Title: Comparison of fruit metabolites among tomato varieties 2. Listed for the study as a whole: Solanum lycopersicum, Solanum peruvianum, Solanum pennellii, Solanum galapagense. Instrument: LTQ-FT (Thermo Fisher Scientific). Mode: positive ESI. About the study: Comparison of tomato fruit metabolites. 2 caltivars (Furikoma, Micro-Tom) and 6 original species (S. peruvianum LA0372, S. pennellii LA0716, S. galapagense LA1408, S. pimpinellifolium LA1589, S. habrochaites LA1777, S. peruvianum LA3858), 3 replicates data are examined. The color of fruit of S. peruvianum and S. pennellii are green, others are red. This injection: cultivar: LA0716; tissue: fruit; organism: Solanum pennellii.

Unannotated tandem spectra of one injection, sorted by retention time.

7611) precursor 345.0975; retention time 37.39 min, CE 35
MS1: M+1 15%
331.1969 [91] | 330.0817 [999]

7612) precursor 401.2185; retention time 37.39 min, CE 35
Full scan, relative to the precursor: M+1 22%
385.9979 [54] | 357.1477 [205] | 350.1582 [69] | 345.1943 [75] | 330.9243 [65] | 326.3055 [92] | 325.4043 [999] | 324.3885 [174] | 313.2452 [98] | 196.9383 [68]

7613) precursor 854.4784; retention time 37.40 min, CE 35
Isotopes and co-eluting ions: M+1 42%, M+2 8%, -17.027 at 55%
837.0798 [266] | 836.2850 [999] | 813.3859 [246] | 773.3900 [445] | 726.7869 [417] | 691.0363 [363] | 634.9461 [300] | 594.3620 [258] | 517.1271 [507] | 456.3998 [312]

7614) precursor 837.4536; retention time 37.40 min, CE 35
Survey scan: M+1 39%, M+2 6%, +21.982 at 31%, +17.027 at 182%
801.3204 [406] | 795.1380 [420] | 717.4783 [999] | 697.9774 [431] | 675.1364 [579] | 591.4045 [480] | 576.7451 [360] | 546.3388 [398] | 529.3033 [484] | 463.3016 [689]

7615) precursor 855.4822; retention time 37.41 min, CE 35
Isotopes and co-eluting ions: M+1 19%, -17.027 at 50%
837.4590 [999] | 836.3761 [195] | 781.7047 [280] | 774.3128 [179] | 714.2903 [164] | 701.3325 [222] | 663.2374 [258] | 645.8666 [240] | 636.5480 [182] | 511.0533 [222]

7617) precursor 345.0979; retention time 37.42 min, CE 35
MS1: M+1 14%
331.1351 [104] | 330.1378 [999]

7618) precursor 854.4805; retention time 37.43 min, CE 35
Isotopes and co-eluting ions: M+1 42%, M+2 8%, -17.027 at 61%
824.1450 [393] | 779.7253 [713] | 766.5181 [626] | 674.6238 [683] | 659.2661 [713] | 589.6524 [441] | 583.0101 [503] | 561.5724 [999] | 528.0211 [310] | 264.1680 [474]

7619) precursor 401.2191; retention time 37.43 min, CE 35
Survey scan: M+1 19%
385.8743 [141] | 358.1945 [244] | 357.2253 [624] | 350.3398 [369] | 345.1559 [270] | 331.2244 [165] | 313.1636 [880] | 299.1371 [999] | 197.0085 [283] | 127.0930 [170]

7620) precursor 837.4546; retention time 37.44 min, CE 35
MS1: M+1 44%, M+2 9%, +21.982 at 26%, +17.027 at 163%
819.9771 [559] | 818.8836 [429] | 814.6548 [724] | 794.9853 [418] | 717.9866 [803] | 709.7138 [519] | 707.4792 [999] | 685.3386 [507] | 681.5659 [417] | 396.2677 [761]

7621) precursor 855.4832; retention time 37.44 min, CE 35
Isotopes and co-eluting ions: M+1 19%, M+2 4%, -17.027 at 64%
838.4246 [528] | 837.5571 [999] | 767.5353 [238] | 701.4788 [263] | 672.6581 [455] | 629.2842 [177] | 577.3524 [258] | 575.6398 [225] | 408.2728 [268] | 263.8821 [200]

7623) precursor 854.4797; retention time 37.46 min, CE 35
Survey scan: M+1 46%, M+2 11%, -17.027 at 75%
836.6542 [806] | 773.3340 [760] | 772.6409 [514] | 766.3619 [999] | 738.4190 [528] | 716.0139 [288] | 693.3889 [414] | 472.0873 [373] | 451.2836 [331] | 264.0205 [519]

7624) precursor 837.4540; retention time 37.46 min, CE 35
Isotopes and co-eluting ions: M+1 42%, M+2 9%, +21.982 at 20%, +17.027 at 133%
819.1513 [746] | 796.9590 [607] | 773.9967 [484] | 744.3181 [539] | 740.4867 [999] | 680.4758 [782] | 628.1548 [774] | 583.3157 [994] | 561.2727 [403] | 394.3484 [439]

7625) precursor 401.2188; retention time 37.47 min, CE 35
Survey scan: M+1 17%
357.1777 [240] | 350.2615 [70] | 345.1383 [31] | 331.0365 [39] | 325.3826 [999] | 317.1114 [24] | 313.3198 [107] | 312.7017 [37] | 299.1638 [121] | 127.1261 [32]

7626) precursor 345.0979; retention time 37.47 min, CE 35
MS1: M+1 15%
331.1213 [92] | 330.1572 [999]

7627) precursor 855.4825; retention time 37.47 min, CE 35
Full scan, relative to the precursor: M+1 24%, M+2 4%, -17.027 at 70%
837.4040 [216] | 801.3924 [304] | 768.0013 [999] | 724.4304 [176] | 711.3419 [396] | 663.1721 [292] | 641.1365 [463] | 511.9326 [176] | 500.2807 [370] | 467.3858 [249]

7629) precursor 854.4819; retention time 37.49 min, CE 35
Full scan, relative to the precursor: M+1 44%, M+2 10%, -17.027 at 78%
823.9916 [670] | 773.0925 [345] | 735.9786 [290] | 693.3364 [294] | 692.2690 [999] | 675.2341 [316] | 559.0939 [219] | 539.2172 [234] | 491.9557 [665] | 293.9295 [330]

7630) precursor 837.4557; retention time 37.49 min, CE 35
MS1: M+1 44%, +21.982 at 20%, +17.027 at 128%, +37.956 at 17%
819.3778 [558] | 811.5211 [402] | 805.9757 [282] | 801.0714 [999] | 763.7004 [257] | 753.2858 [383] | 697.5115 [251] | 627.9445 [262] | 583.4862 [220] | 547.6880 [187]

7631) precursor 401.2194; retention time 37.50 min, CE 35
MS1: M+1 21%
357.0910 [243] | 350.1296 [182] | 345.2734 [195] | 326.3804 [111] | 313.2183 [856] | 299.2018 [999] | 285.1005 [237] | 211.1215 [117] | 197.0760 [295] | 127.0998 [278]

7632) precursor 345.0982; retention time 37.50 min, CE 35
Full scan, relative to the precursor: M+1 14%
331.1206 [87] | 330.1077 [999]

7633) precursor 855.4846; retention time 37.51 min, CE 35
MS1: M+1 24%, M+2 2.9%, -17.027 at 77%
837.2906 [999] | 781.2857 [288] | 778.7066 [120] | 767.9802 [305] | 716.2919 [153] | 694.1882 [109] | 657.5399 [130] | 562.2291 [190] | 558.5309 [339] | 540.8134 [125]

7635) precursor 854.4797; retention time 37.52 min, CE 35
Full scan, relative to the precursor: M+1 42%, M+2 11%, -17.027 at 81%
844.9601 [441] | 836.7845 [338] | 802.0268 [422] | 794.9287 [247] | 748.7337 [262] | 692.4908 [944] | 684.8433 [381] | 675.4290 [469] | 576.7276 [999] | 559.3373 [282]

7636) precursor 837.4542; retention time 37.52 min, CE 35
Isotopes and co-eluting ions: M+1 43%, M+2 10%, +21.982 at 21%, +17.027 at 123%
828.0031 [571] | 805.8329 [508] | 723.6469 [327] | 719.6368 [394] | 705.3441 [999] | 693.4102 [484] | 587.4044 [500] | 473.3113 [330] | 387.3831 [325] | 250.1559 [404]

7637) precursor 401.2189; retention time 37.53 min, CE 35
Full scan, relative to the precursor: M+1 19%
383.2376 [362] | 357.1221 [734] | 350.1422 [368] | 345.2848 [342] | 316.9034 [278] | 313.1678 [999] | 299.1614 [641] | 285.1821 [203] | 197.0728 [175] | 127.1387 [251]

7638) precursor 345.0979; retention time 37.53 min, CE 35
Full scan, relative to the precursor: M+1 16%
331.1984 [90] | 330.1166 [999]

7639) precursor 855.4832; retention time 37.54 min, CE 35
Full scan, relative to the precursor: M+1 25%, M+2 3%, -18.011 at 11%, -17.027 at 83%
796.5880 [555] | 792.3638 [755] | 773.5668 [412] | 721.1669 [259] | 702.1591 [266] | 679.0972 [999] | 661.5932 [377] | 583.1985 [263] | 473.4000 [674] | 437.3242 [549]

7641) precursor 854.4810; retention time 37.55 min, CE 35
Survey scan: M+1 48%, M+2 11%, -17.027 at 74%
833.9313 [398] | 782.2003 [384] | 766.4274 [658] | 755.6512 [409] | 693.3870 [364] | 657.0823 [999] | 645.1025 [444] | 393.0302 [438] | 283.2064 [314] | 264.2235 [277]

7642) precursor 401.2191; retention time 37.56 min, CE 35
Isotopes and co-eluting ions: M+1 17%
357.1657 [577] | 350.2366 [299] | 345.2393 [164] | 324.6906 [347] | 313.1075 [839] | 299.0840 [999] | 281.0317 [149] | 211.1066 [342] | 197.0494 [252] | 127.1099 [263]

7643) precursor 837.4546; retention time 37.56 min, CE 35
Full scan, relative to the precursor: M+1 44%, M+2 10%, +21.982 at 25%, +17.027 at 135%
819.6360 [999] | 804.9620 [613] | 804.0375 [402] | 769.4205 [436] | 753.4944 [842] | 706.2621 [531] | 697.7993 [451] | 677.2739 [511] | 576.5736 [531] | 493.3734 [510]

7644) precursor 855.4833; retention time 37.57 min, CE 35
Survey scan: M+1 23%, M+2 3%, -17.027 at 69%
845.8410 [614] | 837.9174 [569] | 837.3098 [999] | 811.0358 [684] | 763.2711 [790] | 725.3405 [603] | 703.0801 [475] | 692.3809 [667] | 599.2325 [814] | 437.1784 [389]

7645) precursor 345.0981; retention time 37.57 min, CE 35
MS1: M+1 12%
331.1037 [89] | 330.0963 [999]

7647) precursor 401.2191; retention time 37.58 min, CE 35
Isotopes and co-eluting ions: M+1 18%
386.0456 [138] | 357.7680 [149] | 356.9131 [307] | 350.2742 [277] | 331.1180 [253] | 313.0649 [702] | 299.1015 [999] | 211.0704 [325] | 197.1193 [292] | 127.1381 [271]

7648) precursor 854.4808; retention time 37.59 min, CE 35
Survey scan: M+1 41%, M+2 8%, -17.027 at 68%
811.5223 [372] | 801.7151 [704] | 773.3081 [999] | 766.4236 [734] | 693.2056 [201] | 661.1511 [247] | 624.8495 [190] | 563.2643 [166] | 549.0627 [456] | 348.3666 [189]

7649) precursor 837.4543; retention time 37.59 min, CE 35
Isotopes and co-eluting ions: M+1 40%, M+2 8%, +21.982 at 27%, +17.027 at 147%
810.6129 [353] | 804.0270 [475] | 795.9558 [999] | 698.5002 [483] | 680.4157 [491] | 609.8044 [328] | 583.0185 [959] | 577.9992 [435] | 528.7814 [576] | 435.2029 [948]

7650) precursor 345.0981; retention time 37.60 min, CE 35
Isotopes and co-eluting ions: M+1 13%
331.1356 [94] | 330.1242 [999]

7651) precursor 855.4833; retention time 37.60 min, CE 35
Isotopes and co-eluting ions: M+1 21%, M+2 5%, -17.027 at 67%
838.1365 [499] | 837.3472 [999] | 810.8344 [418] | 808.8232 [473] | 781.6348 [319] | 773.4277 [355] | 771.6580 [432] | 714.1368 [286] | 708.7978 [336] | 436.9285 [762]

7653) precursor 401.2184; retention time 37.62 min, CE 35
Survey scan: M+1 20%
383.2724 [266] | 370.2557 [136] | 357.1546 [161] | 350.3901 [539] | 325.3171 [999] | 322.9364 [165] | 313.2357 [314] | 299.1312 [678] | 210.8108 [231] | 127.0366 [168]

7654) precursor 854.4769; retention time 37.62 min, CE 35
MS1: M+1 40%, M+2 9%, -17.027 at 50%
836.4773 [313] | 821.8925 [999] | 812.4371 [288] | 807.9388 [258] | 766.6879 [223] | 739.2643 [281] | 674.6312 [522] | 529.2679 [521] | 461.1530 [246] | 335.3152 [245]

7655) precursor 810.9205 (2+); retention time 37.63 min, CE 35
1165.5466 [105] | 1164.4448 [172] | 1065.4299 [87] | 793.5274 [72] | 787.9849 [174] | 737.4865 [101] | 736.5748 [999] | 722.3167 [85] | 680.1181 [595] | 666.0712 [131]

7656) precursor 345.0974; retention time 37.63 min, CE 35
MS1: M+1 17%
331.2019 [84] | 330.1177 [999]

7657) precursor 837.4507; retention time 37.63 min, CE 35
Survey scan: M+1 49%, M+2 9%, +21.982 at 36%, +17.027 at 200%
828.2895 [316] | 819.4391 [433] | 808.8047 [301] | 804.0493 [481] | 779.3911 [424] | 753.5099 [819] | 723.4473 [999] | 722.2679 [485] | 689.4423 [371] | 583.0954 [255]

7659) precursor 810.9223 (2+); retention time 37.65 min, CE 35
1221.4980 [69] | 1165.5510 [95] | 1164.5167 [178] | 788.0932 [175] | 737.4267 [108] | 736.5370 [999] | 722.6212 [103] | 680.4593 [242] | 679.8005 [290] | 666.0322 [125]

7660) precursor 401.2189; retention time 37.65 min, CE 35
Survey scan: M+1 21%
386.1977 [443] | 382.8978 [348] | 368.9632 [141] | 363.8624 [175] | 359.0049 [164] | 326.1967 [267] | 317.2759 [189] | 313.1636 [574] | 299.1848 [999] | 211.0015 [313]

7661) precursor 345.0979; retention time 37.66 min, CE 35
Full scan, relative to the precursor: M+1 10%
331.1219 [85] | 330.1128 [999]

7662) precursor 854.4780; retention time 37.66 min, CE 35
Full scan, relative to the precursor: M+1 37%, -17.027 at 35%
836.1877 [993] | 822.0919 [372] | 766.6238 [999] | 763.7510 [492] | 724.2250 [930] | 722.4669 [353] | 573.3526 [480] | 548.6870 [406] | 391.3930 [330] | 264.2064 [609]

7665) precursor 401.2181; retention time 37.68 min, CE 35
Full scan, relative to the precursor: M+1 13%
382.9693 [303] | 373.1375 [298] | 350.1230 [999] | 342.2438 [293] | 313.1703 [532] | 299.1784 [957] | 245.1634 [299] | 240.2352 [446] | 197.0829 [402] | 127.1666 [647]

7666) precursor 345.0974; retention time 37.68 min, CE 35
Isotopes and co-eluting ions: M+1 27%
331.1981 [78] | 330.1103 [999]

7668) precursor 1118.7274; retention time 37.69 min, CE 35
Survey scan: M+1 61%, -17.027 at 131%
1079.9812 [94] | 1056.3732 [101] | 1019.3561 [205] | 956.1266 [97] | 919.2191 [999] | 866.3635 [275] | 809.6448 [133] | 780.7834 [86] | 600.3389 [237] | 576.5890 [349]

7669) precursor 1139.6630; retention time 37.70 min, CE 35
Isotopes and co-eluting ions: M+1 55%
1121.5961 [385] | 1111.5342 [34] | 1082.5420 [30] | 1081.5157 [999] | 1053.5245 [27] | 1010.6150 [46]

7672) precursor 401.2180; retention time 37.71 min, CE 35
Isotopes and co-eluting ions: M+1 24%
382.6814 [158] | 350.2663 [303] | 325.3210 [708] | 315.1891 [196] | 313.1469 [158] | 311.3818 [999] | 310.3297 [167] | 299.2216 [175] | 240.1665 [270] | 228.1420 [160]

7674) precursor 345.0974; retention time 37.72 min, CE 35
331.1896 [79] | 330.0819 [999]

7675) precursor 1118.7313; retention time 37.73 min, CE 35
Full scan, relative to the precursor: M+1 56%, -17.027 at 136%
1100.4866 [999] | 1011.4584 [235] | 956.5874 [546] | 877.4200 [493] | 745.7487 [264] | 610.3719 [570] | 609.5437 [567] | 496.7573 [212] | 449.4566 [252]

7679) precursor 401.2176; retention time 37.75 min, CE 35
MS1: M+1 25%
386.8972 [389] | 383.2408 [225] | 369.4354 [221] | 355.3130 [213] | 341.1402 [235] | 330.7348 [295] | 311.3568 [999] | 298.9809 [180] | 267.0972 [168] | 127.1322 [395]

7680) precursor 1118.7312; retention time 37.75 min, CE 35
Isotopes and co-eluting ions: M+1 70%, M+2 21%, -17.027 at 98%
1100.6506 [357] | 956.5337 [269] | 955.5931 [360] | 776.4905 [356] | 668.5319 [367] | 639.5364 [259] | 610.2641 [999] | 609.3080 [703] | 607.4773 [435] | 542.9987 [365]

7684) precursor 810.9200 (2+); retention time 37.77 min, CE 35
1165.4592 [98] | 1164.4971 [188] | 1065.4630 [80] | 793.2328 [117] | 788.1620 [164] | 737.3699 [116] | 736.5585 [999] | 722.5550 [125] | 680.0381 [496] | 665.9897 [127]

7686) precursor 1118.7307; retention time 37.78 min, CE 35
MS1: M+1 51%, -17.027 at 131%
1100.7532 [486] | 1073.9399 [881] | 1065.0066 [999] | 956.5054 [957] | 809.7146 [512] | 701.2327 [379] | 685.0210 [491] | 610.3361 [698] | 609.3269 [896] | 421.2270 [350]

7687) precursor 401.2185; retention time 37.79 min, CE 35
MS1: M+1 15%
392.2935 [992] | 383.4225 [908] | 371.7909 [259] | 364.3194 [405] | 324.3757 [441] | 311.2224 [999] | 299.2195 [388] | 243.1579 [245] | 240.2148 [515] | 164.9253 [412]

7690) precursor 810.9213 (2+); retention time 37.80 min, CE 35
1165.4838 [176] | 1164.4669 [286] | 793.1539 [168] | 787.8633 [196] | 736.9460 [813] | 736.3274 [999] | 722.5685 [205] | 680.4527 [408] | 679.7801 [540] | 666.0744 [209]

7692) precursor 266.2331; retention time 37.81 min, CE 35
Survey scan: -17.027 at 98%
257.7322 [133] | 257.1254 [66] | 249.0687 [935] | 237.9631 [999] | 222.9775 [47] | 201.9708 [665] | 195.0369 [26] | 173.8825 [51] | 167.1223 [57] | 166.0098 [115]

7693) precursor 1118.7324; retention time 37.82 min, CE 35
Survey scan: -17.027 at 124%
1100.4913 [999] | 1091.8193 [245] | 1075.1964 [289] | 1072.7461 [365] | 1019.8240 [241] | 918.2911 [541] | 783.6263 [896] | 610.5719 [155] | 439.3770 [303] | 350.2296 [214]

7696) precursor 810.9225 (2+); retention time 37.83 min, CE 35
1221.4932 [79] | 1165.5127 [90] | 1164.5258 [159] | 788.0859 [155] | 737.4263 [112] | 736.5718 [999] | 722.6406 [120] | 680.8549 [75] | 680.0265 [436] | 665.8992 [74]

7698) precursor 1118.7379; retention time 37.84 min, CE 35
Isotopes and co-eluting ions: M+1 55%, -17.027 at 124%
956.6801 [999] | 946.6354 [113] | 830.6892 [138] | 731.1923 [637] | 681.2535 [385]

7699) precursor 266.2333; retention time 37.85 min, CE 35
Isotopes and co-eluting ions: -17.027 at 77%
248.9882 [654] | 238.9625 [26] | 237.9620 [999] | 223.1308 [57] | 203.0257 [48] | 201.9703 [551] | 174.0687 [74] | 167.1373 [77] | 166.0896 [120] | 138.0514 [35]

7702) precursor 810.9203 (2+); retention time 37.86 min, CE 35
1165.4828 [179] | 1164.4778 [315] | 788.5157 [173] | 787.7564 [170] | 736.8869 [762] | 736.2691 [999] | 722.6849 [182] | 680.5098 [513] | 679.7709 [448] | 665.8681 [145]

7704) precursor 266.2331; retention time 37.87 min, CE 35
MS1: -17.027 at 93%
249.0390 [225] | 248.2330 [41] | 239.0908 [33] | 237.9341 [999] | 223.0443 [32] | 203.0755 [56] | 202.1078 [554] | 174.0150 [43] | 167.0633 [69] | 166.0881 [88]

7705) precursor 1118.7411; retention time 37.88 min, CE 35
1091.9796 [383] | 956.5452 [496] | 837.0308 [360] | 664.9777 [481] | 609.2275 [814] | 540.2704 [342] | 485.2493 [495] | 473.0334 [999]

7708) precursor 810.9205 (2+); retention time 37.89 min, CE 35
1165.5497 [98] | 1164.4912 [180] | 1065.3938 [82] | 788.0768 [189] | 737.4692 [77] | 736.5551 [999] | 722.3740 [71] | 680.4894 [231] | 679.8035 [251] | 666.0544 [139]

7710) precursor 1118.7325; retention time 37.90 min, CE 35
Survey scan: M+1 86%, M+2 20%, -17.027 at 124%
1100.3926 [255] | 918.4772 [809] | 809.6520 [313] | 794.5455 [113] | 724.4103 [119] | 610.2648 [999] | 486.4472 [169]

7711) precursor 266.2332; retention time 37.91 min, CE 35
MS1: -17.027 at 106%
248.9903 [527] | 239.0515 [36] | 238.0107 [999] | 223.0385 [48] | 222.1048 [25] | 202.0866 [514] | 195.0222 [35] | 174.1370 [86] | 167.1112 [78] | 166.0927 [84]

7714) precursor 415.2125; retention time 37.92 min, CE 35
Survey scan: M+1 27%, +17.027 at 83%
403.8927 [142] | 397.4164 [172] | 396.3625 [523] | 295.1149 [999] | 279.2135 [201] | 277.0397 [500] | 246.9803 [222] | 133.0518 [645] | 127.1560 [330] | 117.0853 [155]

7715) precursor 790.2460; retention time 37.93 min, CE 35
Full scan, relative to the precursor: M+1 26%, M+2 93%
772.2767 [377] | 729.2238 [192] | 709.4510 [365] | 696.6023 [140] | 613.5872 [130] | 485.0011 [233] | 478.8374 [324] | 467.2176 [124] | 375.8754 [999] | 280.0418 [160]

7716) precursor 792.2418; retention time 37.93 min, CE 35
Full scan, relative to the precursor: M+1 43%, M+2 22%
775.3788 [73] | 774.2079 [52] | 730.5677 [53] | 708.8712 [52] | 691.2932 [59] | 680.7881 [51] | 378.0525 [999] | 377.4033 [178] | 309.9974 [210] | 267.9549 [55]

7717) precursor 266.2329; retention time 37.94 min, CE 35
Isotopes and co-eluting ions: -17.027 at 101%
248.9656 [519] | 237.9876 [999] | 230.2020 [29] | 223.0050 [28] | 203.0320 [40] | 201.9812 [575] | 174.0604 [78] | 167.0807 [65] | 166.0910 [123]

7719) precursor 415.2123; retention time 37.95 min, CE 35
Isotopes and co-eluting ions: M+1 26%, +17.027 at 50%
397.1643 [58] | 295.1457 [381] | 279.1904 [75] | 277.0866 [204] | 246.9813 [116] | 151.1009 [56] | 145.1484 [50] | 133.0793 [202] | 127.1153 [89] | 119.1056 [999]

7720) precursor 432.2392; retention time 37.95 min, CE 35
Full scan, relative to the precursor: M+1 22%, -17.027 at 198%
423.0854 [413] | 415.0661 [999] | 414.1890 [226] | 396.9773 [78] | 394.3707 [80] | 392.8596 [74] | 364.3995 [84] | 298.8066 [63] | 278.2598 [78] | 163.1457 [65]

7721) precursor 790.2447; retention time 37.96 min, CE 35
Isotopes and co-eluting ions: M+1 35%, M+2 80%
772.8414 [157] | 746.3491 [89] | 650.1767 [61] | 606.7197 [91] | 598.3158 [367] | 579.6918 [114] | 375.8508 [999] | 308.0517 [286] | 265.8228 [243] | 244.0382 [59]

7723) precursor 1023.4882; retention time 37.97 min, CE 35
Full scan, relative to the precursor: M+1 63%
920.9231 [999] | 891.1333 [595] | 883.5393 [715] | 771.4326 [258] | 726.9576 [580] | 711.3535 [439] | 669.1826 [586] | 651.1516 [646] | 619.0500 [403] | 316.3242 [872]

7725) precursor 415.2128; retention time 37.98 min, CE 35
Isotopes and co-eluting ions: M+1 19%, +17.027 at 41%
396.8780 [84] | 295.1234 [348] | 279.2122 [89] | 277.0894 [150] | 247.0209 [46] | 151.0332 [40] | 145.0735 [34] | 133.1221 [191] | 127.0652 [98] | 119.0815 [999]

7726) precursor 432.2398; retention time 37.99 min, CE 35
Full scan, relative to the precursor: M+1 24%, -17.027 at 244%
415.0066 [999] | 230.2626 [20]

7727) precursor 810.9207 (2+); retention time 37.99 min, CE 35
1165.5015 [103] | 1164.4198 [168] | 1065.4526 [67] | 788.0694 [189] | 737.3717 [109] | 736.5752 [999] | 727.8508 [66] | 722.6319 [140] | 680.0676 [465] | 666.1222 [133]

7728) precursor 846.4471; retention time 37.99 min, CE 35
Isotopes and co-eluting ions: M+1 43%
829.4287 [301] | 828.6718 [360] | 827.8344 [651] | 810.5883 [483] | 772.1671 [999] | 746.9896 [282] | 733.2502 [208] | 728.6362 [225] | 715.7084 [619] | 688.2589 [466]

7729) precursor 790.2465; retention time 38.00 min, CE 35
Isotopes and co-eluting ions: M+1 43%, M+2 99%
731.6201 [48] | 603.6052 [30] | 551.1365 [41] | 537.4135 [29] | 448.4899 [24] | 376.0031 [999] | 375.4005 [229] | 344.3456 [29] | 308.0569 [241] | 266.1760 [49]

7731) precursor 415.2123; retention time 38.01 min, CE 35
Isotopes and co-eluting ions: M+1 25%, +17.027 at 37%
397.2808 [44] | 295.0984 [342] | 279.1505 [105] | 277.0914 [183] | 259.0594 [37] | 247.0558 [70] | 133.1608 [191] | 127.1044 [111] | 119.0827 [999] | 117.1482 [62]

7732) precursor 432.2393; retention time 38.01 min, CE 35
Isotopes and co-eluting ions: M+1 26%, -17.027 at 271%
415.1143 [999] | 413.3491 [50] | 396.9012 [21] | 365.2687 [45] | 356.4094 [44] | 354.9962 [42] | 297.8450 [20] | 259.9955 [39] | 236.2036 [27] | 140.0065 [22]

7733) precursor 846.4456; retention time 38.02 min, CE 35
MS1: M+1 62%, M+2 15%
829.1535 [610] | 828.3663 [999] | 827.5529 [820] | 824.4415 [302] | 810.5738 [274] | 771.9629 [342] | 728.3917 [891] | 715.5395 [513] | 701.4005 [303] | 688.4697 [433]

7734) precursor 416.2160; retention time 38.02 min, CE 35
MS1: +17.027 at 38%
398.4826 [168] | 296.0936 [367] | 295.0493 [271] | 280.1596 [113] | 278.0079 [134] | 277.1174 [152] | 133.1767 [246] | 127.0267 [156] | 120.1578 [939] | 119.0358 [999]

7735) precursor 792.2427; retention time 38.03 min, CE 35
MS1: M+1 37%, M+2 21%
773.2907 [88] | 754.8838 [30] | 629.1756 [37] | 486.4402 [22] | 483.4814 [29] | 467.4281 [35] | 377.8396 [999] | 377.1486 [81] | 375.8479 [90] | 310.0751 [289]

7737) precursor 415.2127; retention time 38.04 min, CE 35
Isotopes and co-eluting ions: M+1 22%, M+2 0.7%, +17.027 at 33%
297.3127 [29] | 295.0951 [353] | 279.1782 [88] | 277.0974 [160] | 259.0797 [30] | 247.0904 [72] | 151.1606 [35] | 127.0093 [117] | 119.1264 [999] | 117.1543 [49]

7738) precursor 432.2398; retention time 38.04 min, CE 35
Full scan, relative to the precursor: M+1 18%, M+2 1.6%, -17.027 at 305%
421.8916 [245] | 415.1285 [999] | 403.2115 [43] | 396.7461 [98] | 356.7436 [51] | 328.3607 [72] | 320.3677 [50] | 298.2065 [49] | 292.0528 [39] | 141.0292 [47]

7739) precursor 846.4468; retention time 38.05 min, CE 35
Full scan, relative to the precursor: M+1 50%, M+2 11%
828.3500 [999] | 813.7559 [152] | 810.4971 [336] | 772.9724 [171] | 772.2123 [400] | 758.2022 [160] | 736.3737 [304] | 728.4119 [339] | 715.6794 [140] | 688.2426 [623]

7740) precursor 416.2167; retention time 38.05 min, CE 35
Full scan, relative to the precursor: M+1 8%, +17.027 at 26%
398.2845 [222] | 296.1596 [379] | 295.1016 [157] | 278.0815 [195] | 277.0690 [102] | 248.0970 [107] | 134.1447 [133] | 133.1041 [212] | 127.0961 [111] | 119.1539 [999]

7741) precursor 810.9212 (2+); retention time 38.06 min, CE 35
1165.5383 [172] | 1164.5071 [237] | 1065.4878 [125] | 788.5018 [162] | 787.8702 [172] | 736.9700 [763] | 736.3019 [999] | 722.6758 [215] | 680.0295 [847] | 665.9754 [221]

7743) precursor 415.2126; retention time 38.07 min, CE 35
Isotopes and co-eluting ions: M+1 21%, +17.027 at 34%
397.3029 [44] | 295.0801 [374] | 279.1619 [106] | 277.1102 [170] | 247.1629 [64] | 144.9617 [43] | 133.1274 [236] | 127.1028 [70] | 119.1062 [999] | 117.1571 [48]

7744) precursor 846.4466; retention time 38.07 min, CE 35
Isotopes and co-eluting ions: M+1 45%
829.2289 [129] | 828.2328 [999] | 823.5280 [92] | 810.4695 [404] | 773.0065 [104] | 772.0379 [661] | 728.5147 [510] | 715.5569 [489] | 688.4121 [301] | 439.4681 [102]

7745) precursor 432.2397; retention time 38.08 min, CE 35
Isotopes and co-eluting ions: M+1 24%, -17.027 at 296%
422.7109 [43] | 418.8163 [38] | 415.1249 [999] | 380.8726 [45] | 378.9019 [22] | 321.0814 [34] | 303.2900 [49] | 258.1422 [21] | 228.2803 [22] | 167.2087 [25]

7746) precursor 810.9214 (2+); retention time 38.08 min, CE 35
1221.4652 [79] | 1165.5034 [88] | 1164.4729 [172] | 1065.3740 [73] | 788.5786 [102] | 787.7660 [109] | 736.5662 [999] | 722.6063 [122] | 680.0089 [523] | 665.9994 [147]

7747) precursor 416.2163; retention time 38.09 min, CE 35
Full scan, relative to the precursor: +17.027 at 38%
407.0103 [221] | 398.3154 [160] | 396.1038 [137] | 296.1766 [362] | 295.0406 [268] | 278.0876 [238] | 277.0988 [142] | 133.1750 [303] | 127.1251 [164] | 119.0775 [999]

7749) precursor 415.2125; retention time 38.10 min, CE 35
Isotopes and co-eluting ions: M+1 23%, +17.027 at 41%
397.1479 [51] | 295.0468 [305] | 279.2284 [126] | 277.1252 [173] | 259.1003 [49] | 246.9791 [72] | 151.1469 [49] | 133.0659 [257] | 127.1407 [90] | 119.1318 [999]

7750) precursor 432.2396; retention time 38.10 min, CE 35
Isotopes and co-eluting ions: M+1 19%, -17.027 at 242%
415.2893 [999] | 413.8665 [142] | 396.3169 [77] | 386.0750 [77] | 374.2986 [96] | 331.0767 [44] | 319.1680 [66] | 297.1530 [63] | 229.1999 [40] | 192.1456 [68]

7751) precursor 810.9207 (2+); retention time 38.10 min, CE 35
1221.4502 [110] | 1165.5000 [119] | 1164.5741 [208] | 793.2001 [86] | 788.5993 [108] | 737.4294 [122] | 736.5746 [999] | 722.6516 [136] | 680.0531 [559] | 666.0226 [147]

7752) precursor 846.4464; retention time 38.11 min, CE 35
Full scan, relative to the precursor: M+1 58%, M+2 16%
828.4077 [999] | 823.5125 [205] | 813.8519 [169] | 810.2446 [271] | 771.8677 [665] | 754.5328 [198] | 728.2880 [830] | 715.5941 [733] | 688.5950 [457] | 634.9961 [197]

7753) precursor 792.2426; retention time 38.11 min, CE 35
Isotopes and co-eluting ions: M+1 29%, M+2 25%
774.4047 [133] | 773.3791 [128] | 727.4223 [55] | 723.3878 [70] | 630.6262 [91] | 615.8346 [118] | 564.1924 [102] | 378.0067 [999] | 377.2665 [98] | 309.9131 [686]

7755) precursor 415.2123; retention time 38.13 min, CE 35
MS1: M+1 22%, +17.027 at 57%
399.8750 [77] | 397.2345 [72] | 396.2610 [79] | 295.0906 [385] | 279.2184 [99] | 277.1074 [195] | 247.1600 [65] | 133.0259 [179] | 127.0952 [121] | 119.0879 [999]

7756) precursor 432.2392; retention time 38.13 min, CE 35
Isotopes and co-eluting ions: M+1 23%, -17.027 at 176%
422.4117 [41] | 415.1185 [999] | 414.4943 [208] | 409.8661 [39] | 386.7827 [45] | 364.8245 [26] | 298.2485 [45] | 295.0184 [23]

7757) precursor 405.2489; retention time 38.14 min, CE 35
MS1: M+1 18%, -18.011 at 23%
388.7479 [247] | 387.4744 [539] | 386.7860 [999] | 349.3917 [232] | 347.1434 [239] | 343.2091 [283] | 307.1201 [369] | 283.0017 [324] | 240.0934 [590] | 159.1973 [200]

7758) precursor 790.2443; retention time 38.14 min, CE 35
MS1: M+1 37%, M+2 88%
772.5441 [555] | 771.7907 [273] | 628.7786 [187] | 550.1443 [999] | 549.3466 [968] | 498.2697 [203] | 481.3663 [922] | 480.6939 [329] | 375.7712 [662] | 308.1422 [850]

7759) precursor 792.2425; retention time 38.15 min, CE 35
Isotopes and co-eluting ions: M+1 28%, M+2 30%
732.4863 [33] | 693.3939 [37] | 661.7512 [58] | 608.6539 [41] | 599.1584 [31] | 549.2676 [48] | 377.8209 [999] | 360.4083 [57] | 309.9977 [110] | 268.1356 [41]

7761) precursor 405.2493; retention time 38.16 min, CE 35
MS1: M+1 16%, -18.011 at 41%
395.6825 [470] | 386.7050 [274] | 383.6882 [327] | 376.4279 [205] | 374.7731 [400] | 364.7925 [467] | 341.4025 [999] | 337.2512 [376] | 313.1072 [200] | 226.0169 [278]

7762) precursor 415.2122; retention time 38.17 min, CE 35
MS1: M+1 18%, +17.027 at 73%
406.6761 [78] | 397.2276 [107] | 396.1714 [132] | 295.1718 [386] | 279.1285 [87] | 277.0740 [226] | 247.1389 [135] | 133.0805 [229] | 127.0636 [107] | 119.0824 [999]

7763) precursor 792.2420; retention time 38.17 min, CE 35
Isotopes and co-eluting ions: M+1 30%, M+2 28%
773.6927 [191] | 759.4180 [144] | 733.1982 [112] | 693.4038 [98] | 551.2602 [177] | 483.5519 [169] | 481.4626 [105] | 464.4044 [156] | 377.8930 [999] | 310.0486 [243]

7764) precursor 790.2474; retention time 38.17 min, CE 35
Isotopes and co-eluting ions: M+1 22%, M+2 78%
772.3511 [299] | 771.6115 [125] | 627.8160 [83] | 550.3204 [259] | 549.3130 [999] | 547.4835 [84] | 533.3676 [121] | 482.3025 [197] | 481.1258 [736] | 375.7510 [246]

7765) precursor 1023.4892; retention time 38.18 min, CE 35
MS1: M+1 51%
1005.3699 [245] | 937.6372 [202] | 915.6473 [501] | 889.8363 [382] | 791.2260 [238] | 790.1881 [416] | 779.1014 [999] | 662.5233 [427] | 619.3080 [203] | 583.4794 [360]

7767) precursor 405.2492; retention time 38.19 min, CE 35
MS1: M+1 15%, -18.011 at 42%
397.1071 [115] | 396.4014 [861] | 388.8526 [107] | 387.8234 [263] | 363.3549 [129] | 342.2295 [999] | 332.1314 [226] | 331.1393 [253] | 266.7663 [154] | 205.0592 [137]

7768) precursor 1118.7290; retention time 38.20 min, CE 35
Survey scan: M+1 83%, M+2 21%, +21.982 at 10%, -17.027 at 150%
1058.4424 [366] | 989.6937 [106] | 956.5082 [999] | 955.3761 [54] | 938.6781 [533] | 916.5764 [52] | 909.1160 [51] | 795.8931 [43] | 781.3328 [85] | 742.8445 [147]

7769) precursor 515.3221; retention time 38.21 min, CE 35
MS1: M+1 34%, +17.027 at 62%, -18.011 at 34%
498.7032 [109] | 497.2924 [783] | 479.3309 [196] | 461.3230 [126] | 443.8760 [94] | 426.3185 [116] | 424.9175 [999] | 424.2838 [169] | 353.2021 [179] | 283.2897 [78]

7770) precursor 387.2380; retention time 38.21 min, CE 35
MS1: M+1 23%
369.2379 [999] | 299.2227 [782] | 297.2918 [197] | 285.2634 [24] | 281.1162 [91] | 238.7998 [373] | 215.1408 [871] | 196.9464 [103] | 155.2022 [261] | 127.0467 [294]

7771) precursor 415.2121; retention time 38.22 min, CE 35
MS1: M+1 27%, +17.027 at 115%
397.1923 [356] | 396.2024 [457] | 346.8795 [361] | 317.1233 [146] | 295.1137 [501] | 277.1286 [215] | 254.2016 [136] | 133.1289 [380] | 127.1530 [119] | 119.1474 [999]

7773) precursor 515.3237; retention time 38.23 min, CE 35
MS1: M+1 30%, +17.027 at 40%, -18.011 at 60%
497.3198 [999] | 496.7075 [117] | 479.0665 [196] | 444.3428 [88] | 443.2748 [121] | 424.7872 [945] | 419.2042 [92] | 416.0372 [90] | 376.8957 [107] | 353.2044 [343]

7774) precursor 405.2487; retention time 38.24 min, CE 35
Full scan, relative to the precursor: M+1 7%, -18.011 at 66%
396.1608 [999] | 386.4727 [257] | 372.9852 [182] | 345.0414 [153] | 318.0158 [120] | 314.9897 [186] | 311.1812 [146] | 277.0673 [123] | 255.1824 [302] | 154.1889 [122]
